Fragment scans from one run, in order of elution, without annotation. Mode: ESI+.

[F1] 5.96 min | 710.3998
other peaks (up to 25%): 155.0701	225.0425	221.0656	89.0602	169.0344	147.0471	217.1067	237.0788	183.0502	104.0789	173.0806	223.0636	133.0875	111.0442	265.0912	196.0535	117.0912	87.0445	95.0163	191.0733	159.1017	226.0466	193.0709	115.0754	447.3477
main peaks (over 25%): 103.0757	195.0502	147.1014

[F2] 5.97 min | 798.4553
other peaks (up to 25%): 296.2945	155.0701	89.0611	147.0490	195.0533	225.0427	237.0793	133.0877	117.0925	104.0791	87.0445	173.0808	297.2981	111.0444	217.1101	249.0792	95.0163	221.0694	191.0736	344.9759	223.0636	115.0770	169.0347	447.3487	255.0936	83.0504
main peaks (over 25%): 103.0757	147.1015

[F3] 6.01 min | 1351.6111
other peaks (up to 25%): 270.3202	155.0721	460.7008	217.1081	271.3237	92.9539
main peaks (over 25%): 1351.6117	296.2948

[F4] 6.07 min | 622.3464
other peaks (up to 25%): 155.0701	237.0790	147.0471	217.1068	173.0808	195.0502	111.0443	89.0602	255.0896	191.0732	225.0426	95.0164	104.0789	285.0096	249.0789	281.1052	133.0859	238.0795	208.1018	241.0740	115.0756	87.0445	159.1015	221.0658	433.2059	235.0993
main peaks (over 25%): 103.0757	147.1014

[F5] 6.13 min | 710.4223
other peaks (up to 25%): 133.0859	219.0762	173.0807	398.2147	111.0442	217.1067	123.0807	177.1145	104.0801	344.9822	342.2205	147.0488	261.1324	433.2142	156.0758	87.0445	441.2368	129.0548	208.1049	83.0496	95.0173	389.1797
main peaks (over 25%): 103.0757	397.2117	155.0701	89.0601	147.1014	341.2164

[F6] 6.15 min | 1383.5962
other peaks (up to 25%): 155.0723	173.0823	111.0449	156.0754	164.9523	219.0787	158.1192
main peaks (over 25%): 1383.5959

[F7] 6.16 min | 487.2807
other peaks (up to 25%): 297.1229	175.0501	103.0757	412.2305	124.0838	316.1366	194.0641	83.0860	371.1965	298.1263	447.3466	233.0925	147.1014	117.0912	163.1114	89.0601	453.2738	355.1649	121.0648	155.0697	95.0860	176.0535	95.0163	147.0453
main peaks (over 25%): 123.0806	193.0606	315.1334	411.2274

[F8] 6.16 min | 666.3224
other peaks (up to 25%): 103.0757	111.0442	650.3091	156.0735	397.2115	297.1903	89.0602	83.0497	147.1015	133.0859	605.2801	389.1800	129.0546	433.2064	127.0754	218.1103	199.0962	261.1331	398.2151	101.0600	174.0843	651.3138	219.0764	113.0599
main peaks (over 25%): 155.0701	649.3057	217.1068	173.0807

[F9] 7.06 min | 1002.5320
other peaks (up to 25%): 147.1014	89.0602	286.0105	299.0424	268.9778	303.0190	147.0470	301.0404	284.0300	309.0449	155.0703	133.0855	341.0717	104.0791	95.0162	133.0682	285.0444	107.0526	287.0081	447.3438	117.0914	311.0611	87.0445
main peaks (over 25%): 297.0455	103.0757	285.0090	298.0462	283.0300

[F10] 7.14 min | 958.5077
other peaks (up to 25%): 283.0300	147.1014	89.0601	268.9779	299.0424	309.0452	286.0098	303.0187	155.0700	284.0304	301.0403	133.0857	133.0681	104.0790	147.0470	107.0526	285.0445	117.0912	311.0612	95.0163	341.0713	447.3462	958.4963	177.0942
main peaks (over 25%): 297.0456	103.0757	298.0461	285.0089

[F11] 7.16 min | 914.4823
other peaks (up to 25%): 285.0092	283.0299	147.1014	299.0418	89.0601	286.0096	147.0470	284.0302	268.9777	301.0405	309.0450	341.0711	155.0701	303.0189	104.0790	133.0858	285.0445	95.0162	133.0680	107.0526	447.3472	191.0730	117.0909	87.0443	217.1072
main peaks (over 25%): 297.0455	103.0757	298.0461

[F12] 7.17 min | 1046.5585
other peaks (up to 25%): 283.0301	298.0463	147.1014	89.0601	301.0405	147.0472	286.0096	268.9785	133.0859	303.0186	155.0701	299.0428	284.0302	104.0790	309.0445	341.0723	87.0445	95.0162	191.0732	117.0911	447.3448	285.0428	287.0070	302.0398	115.0755
main peaks (over 25%): 103.0757	297.0456	285.0089

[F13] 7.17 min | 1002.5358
other peaks (up to 25%): 298.0464	147.1014	89.0601	147.0472	286.0106	299.0427	268.9780	301.0407	284.0310	303.0193	133.0859	309.0448	155.0699	95.0162	285.0445	341.0726	104.0789	87.0444	193.0965	133.0686	107.0529	117.0913	311.0608	191.0731
main peaks (over 25%): 103.0757	297.0456	285.0093	283.0300

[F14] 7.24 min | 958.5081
other peaks (up to 25%): 298.0462	283.0299	147.1014	89.0602	299.0428	301.0405	286.0093	147.0471	341.0722	268.9777	284.0308	309.0453	133.0858	104.0788	303.0185	155.0701	95.0163	285.0445	87.0445	133.0681	191.0732	117.0908	447.3461	107.0526	173.0803
main peaks (over 25%): 297.0455	103.0757	285.0092

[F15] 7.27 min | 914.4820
other peaks (up to 25%): 285.0092	283.0302	147.1015	89.0602	299.0427	133.0859	155.0700	309.0452	286.0097	104.0789	268.9782	284.0303	301.0406	147.0469	133.0680	285.0443	303.0184	193.0970	107.0526	87.0445	95.0163	341.0720	173.0807	217.1064	311.0606
main peaks (over 25%): 297.0456	103.0757	298.0463

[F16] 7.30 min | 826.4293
other peaks (up to 25%): 147.1014	283.0297	285.0086	89.0601	299.0424	133.0858	147.0470	155.0701	301.0396	104.0789	95.0164	284.0299	309.0453	341.0715	303.0181	286.0096	268.9776	193.0977	447.3478	87.0446	285.0442	173.0809	217.1061	133.0683	359.0294
main peaks (over 25%): 297.0456	103.0757	298.0463

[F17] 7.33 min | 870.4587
other peaks (up to 25%): 283.0299	285.0092	147.1015	89.0602	217.1067	173.0806	111.0443	281.2472	133.0857	299.0428	284.0309	309.0452	147.0469	133.0680	104.0790	286.0102	301.0403	83.0498	285.0451	268.9788	107.0524	95.0165	156.0734	208.1012
main peaks (over 25%): 297.0456	103.0757	155.0701	298.0461

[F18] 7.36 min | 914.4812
other peaks (up to 25%): 285.0094	147.1015	283.0300	89.0601	147.0471	299.0421	155.0700	286.0100	133.0858	95.0164	301.0399	341.0726	104.0790	284.0300	268.9769	303.0180	87.0446	309.0454	285.0441	447.3466	217.1077	193.0965	117.0913	191.0737	133.0680
main peaks (over 25%): 103.0757	297.0457	298.0464

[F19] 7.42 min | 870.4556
other peaks (up to 25%): 147.1014	283.0300	285.0092	155.0701	89.0602	299.0422	147.0471	133.0858	341.0721	95.0163	301.0399	286.0097	284.0307	309.0454	104.0789	268.9780	217.1064	303.0182	285.0449	87.0445	173.0809	111.0443	191.0735	447.3460	193.0968
main peaks (over 25%): 103.0757	297.0456	298.0463

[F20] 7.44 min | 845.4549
other peaks (up to 25%): 147.1015	89.0602	281.2470	155.0701	133.0876	147.0491	95.0173	282.2514	173.0809	217.1072	344.9765	104.0802	87.0456	111.0456	91.0579	359.0335	285.0142	149.0725	219.0797	225.0461	145.0691	447.3520	117.0923
main peaks (over 25%): 845.4528	103.0757

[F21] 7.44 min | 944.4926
other peaks (up to 25%): 89.0602	155.0701	147.1014	301.0591	281.0504	133.0859	283.0289	117.0911	87.0446	173.0808	217.1070	111.0444	282.0512	944.4879	104.0790	177.1122	447.3466	95.0164	147.0470	208.1015	156.0735	284.0306	323.0972
main peaks (over 25%): 299.0613	103.0757	300.0618

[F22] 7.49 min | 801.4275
other peaks (up to 25%): 147.1034	155.0702	133.0876	281.2474	147.0470	95.0173	217.1105	104.0802	87.0447	173.0810	282.2507	91.0587	359.0352	285.0141	111.0455	225.0461	344.9821	219.0800	117.0927	419.0012	193.0996	77.0065	145.0689
main peaks (over 25%): 801.4266	103.0757

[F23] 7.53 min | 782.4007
other peaks (up to 25%): 147.1014	298.0461	89.0601	283.0299	285.0092	147.0470	155.0701	133.0859	104.0789	299.0412	95.0163	87.0444	301.0405	341.0710	91.0578	286.0087	217.1071	173.0812	268.9769	145.0677	284.0291	219.0764	133.0680	225.0421	447.3472	285.0443
main peaks (over 25%): 103.0757	297.0455

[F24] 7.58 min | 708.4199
other peaks (up to 25%): 147.1014	147.0470	89.0601	708.4195	221.0840	240.0951	207.0865	133.0859	104.0790	191.0731	251.1125	115.0755	181.0709	159.1014	87.0445	117.0911	91.0578	263.1118	95.0163	167.0553	241.0917	235.0992	193.0707	148.1047	195.0503	169.0343
main peaks (over 25%): 103.0757	239.0946

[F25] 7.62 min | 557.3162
other peaks (up to 25%): 147.0471	147.1014	95.0163	89.0602	181.0709	104.0802	207.0864	191.0730	133.0860	167.0555	87.0445	115.0755	169.0344	163.0626	165.0577	193.0712	117.0912	251.1169	447.3446	91.0578	77.0059	159.1014	195.0498	225.0432	145.0679	285.0098	121.0316
main peaks (over 25%): 103.0757

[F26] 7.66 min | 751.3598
other peaks (up to 25%): 89.0602	147.1015	239.0946	133.0859	301.0594	281.0503	283.0290	147.0470	87.0446	155.0701	221.0838	117.0912	193.0967	95.0163	91.0579	104.0790	315.1805	177.1120	121.0649	282.0516	447.3454	284.0298	165.0910	240.0954	237.0864
main peaks (over 25%): 299.0614	103.0757	300.0620

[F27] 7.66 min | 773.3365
other peaks (up to 25%): 147.1014	89.0602	303.0566	155.0701	302.0598	301.0587	95.0163	147.0471	91.0579	133.0862	104.0788	344.9763	173.0811	111.0442	87.0444	217.1066	304.0534	117.0909	415.0374	191.0736	177.1121	225.0433	145.0680	447.3453	359.0292	300.0624
main peaks (over 25%): 773.3401	103.0757

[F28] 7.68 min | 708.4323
other peaks (up to 25%): 147.1014	239.0946	89.0601	133.0859	147.0470	104.0789	240.0955	221.0841	91.0578	87.0445	302.0598	708.4233	191.0732	95.0163	281.0507	117.0911	284.0298	282.0508	207.0864	447.3461	283.0299	115.0753	159.1014	177.1117
main peaks (over 25%): 103.0757	299.0612	300.0618	301.0589

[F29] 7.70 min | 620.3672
other peaks (up to 25%): 239.0947	147.0471	207.0865	251.1125	620.3665	89.0601	104.0790	181.0709	240.0954	191.0731	159.1014	221.0839	115.0755	263.1120	133.0859	235.0993	252.1138	87.0445	163.0601	95.0162	148.1048	117.0911	193.0712	219.0867	208.0876	195.0504
main peaks (over 25%): 103.0757	147.1014

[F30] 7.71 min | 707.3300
other peaks (up to 25%): 239.0946	147.1014	89.0601	301.0589	133.0858	281.0502	283.0291	147.0471	221.0837	91.0579	104.0789	95.0163	87.0445	447.3463	282.0503	284.0310	117.0912	177.1117	240.0951	155.0702	191.0732	266.9982
main peaks (over 25%): 299.0612	103.0756	300.0617

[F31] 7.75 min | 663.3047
other peaks (up to 25%): 239.0946	147.1014	89.0601	301.0591	133.0858	281.0502	283.0290	147.0471	221.0839	91.0578	95.0162	87.0445	104.0789	284.0301	447.3460	282.0505	191.0732	309.2782	177.1120	117.0910	207.0864	240.0957	285.0053	115.0755	251.1123
main peaks (over 25%): 299.0612	103.0757	300.0617

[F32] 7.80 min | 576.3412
other peaks (up to 25%): 239.0946	207.0864	251.1126	181.0708	104.0790	89.0602	576.3405	240.0953	147.0471	221.0838	115.0755	159.1015	263.1118	191.0731	163.0600	133.0858	208.0874	91.0578	87.0445	252.1145	148.1048	195.0502	95.0162	299.0613	193.0707	167.0555
main peaks (over 25%): 103.0757	147.1014

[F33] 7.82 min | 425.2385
other peaks (up to 25%): 181.0709	207.0864	147.1014	167.0553	324.3260	163.0627	104.0802	98.9845	182.0746	127.0170	89.0602	251.1134	147.0491	225.0459	169.0370	208.0916	95.0163	159.1018	87.0455	195.0529	149.0469	193.0739	115.0770	263.1165	75.0454	133.0876
main peaks (over 25%): 103.0757

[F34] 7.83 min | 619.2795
other peaks (up to 25%): 239.0946	89.0601	301.0589	147.1014	133.0859	309.2782	281.0502	283.0284	147.0470	91.0578	221.0839	95.0163	104.0789	447.3458	240.0954	87.0445	282.0509	284.0306	285.0064	191.0731	207.0868	177.1121	251.1124	117.0910	266.9982
main peaks (over 25%): 299.0612	103.0757	300.0618

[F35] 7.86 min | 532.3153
other peaks (up to 25%): 207.0865	239.0946	181.0709	251.1125	104.0790	89.0602	147.0471	263.1120	163.0603	208.0875	91.0578	221.0839	159.1015	240.0950	148.1048	133.0859	299.0611	95.0162	167.0552	532.3168	87.0445	295.1387	225.0424	252.1143	115.0757	182.0717
main peaks (over 25%): 103.0757	147.1014

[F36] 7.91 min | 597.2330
other peaks (up to 25%): 103.0756	309.2783	89.0601	133.0858	147.0471	147.1015	91.0578	95.0163	285.0091	303.0620	359.0349	225.0430	177.1121	104.0789	145.0676	87.0445	193.0970	191.0758	189.0969	195.0533	299.0655	419.0010	447.3544	302.0656	301.0655	286.0157	83.0867
main peaks (over 25%): 597.2355

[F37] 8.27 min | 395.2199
other peaks (up to 25%): 131.0003	116.9847	145.0176	187.0290	191.0038	176.9881	191.0238	350.1903	185.0135	199.0293	195.0678	209.0866	181.0521
main peaks (over 25%): 331.1775	189.0056	349.1879	174.9902	173.0107	177.0081	116.9735	333.1728	158.9949	203.0210	367.1995	313.1671	351.1834	332.1803	103.0757

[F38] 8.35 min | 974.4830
other peaks (up to 25%): 147.1015	89.0602	373.0798	286.0097	268.9780	133.0859	357.0682	303.0196	374.0805	87.0446	117.0911	287.0077	104.0788	95.0162	147.0469	309.2782	177.1115	447.3475	304.0204	155.0697	299.0613	148.1047	225.0428
main peaks (over 25%): 355.0695	103.0757	285.0093	91.0578	356.0701

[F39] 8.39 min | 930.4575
other peaks (up to 25%): 147.1015	89.0602	286.0096	373.0803	357.0679	268.9779	133.0859	303.0196	374.0807	287.0080	87.0445	117.0911	104.0790	95.0162	147.0472	177.1116	93.0370	304.0201	269.9784	92.0566	447.3446	930.4480	155.0701
main peaks (over 25%): 355.0695	103.0757	285.0093	91.0578	356.0701

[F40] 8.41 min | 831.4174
other peaks (up to 25%): 147.1013	89.0602	147.0472	104.0789	95.0162	133.0859	225.0424	87.0445	91.0577	299.0615	117.0910	155.0700	191.0733	285.0081	181.0712	195.0506	167.0555	145.0677	359.0267	169.0349	148.1049	227.0209	447.3477	115.0751	77.0060	207.0867
main peaks (over 25%): 831.4190	103.0757

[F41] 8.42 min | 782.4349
other peaks (up to 25%): 147.1014	147.0470	89.0601	237.0788	226.0429	91.0578	104.0790	227.0217	133.0858	95.0162	782.4379	87.0446	191.0732	115.0755	117.0911	159.1014	195.0502	255.0897	249.0790	313.1131	295.1027	447.3462	167.0553	207.0865	181.0706	251.1127
main peaks (over 25%): 103.0757	225.0426

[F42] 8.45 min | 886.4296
other peaks (up to 25%): 147.1014	89.0602	373.0801	357.0677	286.0097	268.9778	133.0859	303.0197	374.0802	287.0077	104.0789	147.0472	117.0912	87.0445	886.4261	177.1122	269.9781	95.0164	93.0370	375.0786	309.2783	447.3462	304.0202
main peaks (over 25%): 355.0695	103.0757	285.0093	91.0578	356.0700

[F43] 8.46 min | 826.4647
other peaks (up to 25%): 89.0601	147.0470	91.0578	133.0858	226.0431	237.0788	309.2784	104.0789	227.0219	87.0445	115.0755	826.4637	117.0911	191.0732	159.1015	249.0793	95.0163	195.0502	313.1128	295.1031	255.0896	355.0692	207.0865	251.1124	181.0707
main peaks (over 25%): 103.0757	225.0426	147.1014

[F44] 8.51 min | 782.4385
other peaks (up to 25%): 147.0470	89.0601	237.0787	91.0578	133.0859	104.0790	226.0427	191.0731	782.4384	227.0220	115.0755	87.0446	159.1015	117.0912	95.0163	255.0892	195.0502	249.0789	313.1134	295.1035	207.0865	355.0692	285.0094	251.1123	309.2783
main peaks (over 25%): 103.0757	225.0426	147.1014

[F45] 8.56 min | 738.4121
other peaks (up to 25%): 225.0426	147.1014	147.0471	237.0787	89.0601	738.4116	191.0733	104.0802	226.0430	133.0860	227.0250	249.0793	91.0578	115.0755	255.0895	159.1014	87.0454	195.0503	251.1125	295.1080	95.0163	313.1187	207.0864	235.1033	281.1102	117.0912	148.1048
main peaks (over 25%): 103.0757

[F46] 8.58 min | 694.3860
other peaks (up to 25%): 225.0426	237.0789	147.0471	104.0790	207.0866	694.3856	226.0432	89.0602	255.0894	191.0733	115.0755	227.0219	249.0791	251.1125	159.1014	281.1051	91.0578	181.0709	238.0798	133.0859	235.0993	87.0445	295.1031	195.0502	313.1136	95.0163
main peaks (over 25%): 103.0757	147.1014

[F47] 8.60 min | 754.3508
other peaks (up to 25%): 309.2782	357.0676	373.0799	147.1014	286.0095	89.0602	268.9778	133.0858	303.0198	374.0805	287.0071	754.3521	310.2814	104.0790	147.0470	269.9778	177.1120	375.0784	304.0204	177.0941	93.0370	133.0687	447.3475
main peaks (over 25%): 355.0694	285.0092	103.0756	91.0578	356.0699

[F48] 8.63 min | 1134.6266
other peaks (up to 25%): 147.1014	299.0614	237.0788	147.0472	207.0865	181.0709	225.0427	89.0601	104.0790	251.1121	95.0162	133.0876	167.0555	87.0445	159.1035	191.0733	115.0754	117.0926	255.0896	300.0610	195.0503	325.0763	163.0627	447.3459	281.1057	238.0844	169.0368
main peaks (over 25%): 103.0757

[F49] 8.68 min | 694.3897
other peaks (up to 25%): 309.2785	91.0578	89.0602	147.0471	356.0702	285.0093	355.0693	237.0789	226.0429	310.2814	133.0859	357.0675	95.0163	227.0215	104.0790	286.0095	295.1038	313.1131	87.0445	195.0499	694.3838	191.0731	115.0754	159.1013	255.0894
main peaks (over 25%): 103.0757	225.0426	147.1015

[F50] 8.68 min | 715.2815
other peaks (up to 25%): 147.1014	89.0602	95.0163	147.0470	91.0577	133.0861	359.0673	225.0422	104.0789	145.0677	433.2451	155.0701	299.0595	309.2784	87.0444	418.9945	447.3466	167.0548	195.0506	285.0103	358.0703	173.0811	191.0737	189.0941	117.0913	287.0091
main peaks (over 25%): 715.2825	103.0757

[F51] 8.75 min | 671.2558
other peaks (up to 25%): 147.1014	89.0602	95.0163	147.0471	91.0579	389.2148	133.0859	225.0427	87.0455	145.0694	299.0667	104.0800	309.2841	359.0724	285.0145	191.0757	167.0578	419.0031	121.0333	117.0922	227.0248	177.1144	359.0326
main peaks (over 25%): 671.2561	103.0757

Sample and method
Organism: Homo sapiens
Mass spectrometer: Q Exactive
Study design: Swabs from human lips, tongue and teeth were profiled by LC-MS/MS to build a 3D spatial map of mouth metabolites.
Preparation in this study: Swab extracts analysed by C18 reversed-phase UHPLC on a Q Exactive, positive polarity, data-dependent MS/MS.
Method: C18 RP-UHPLC, Q Exactive, positive mode
Material: mouth swab
Project: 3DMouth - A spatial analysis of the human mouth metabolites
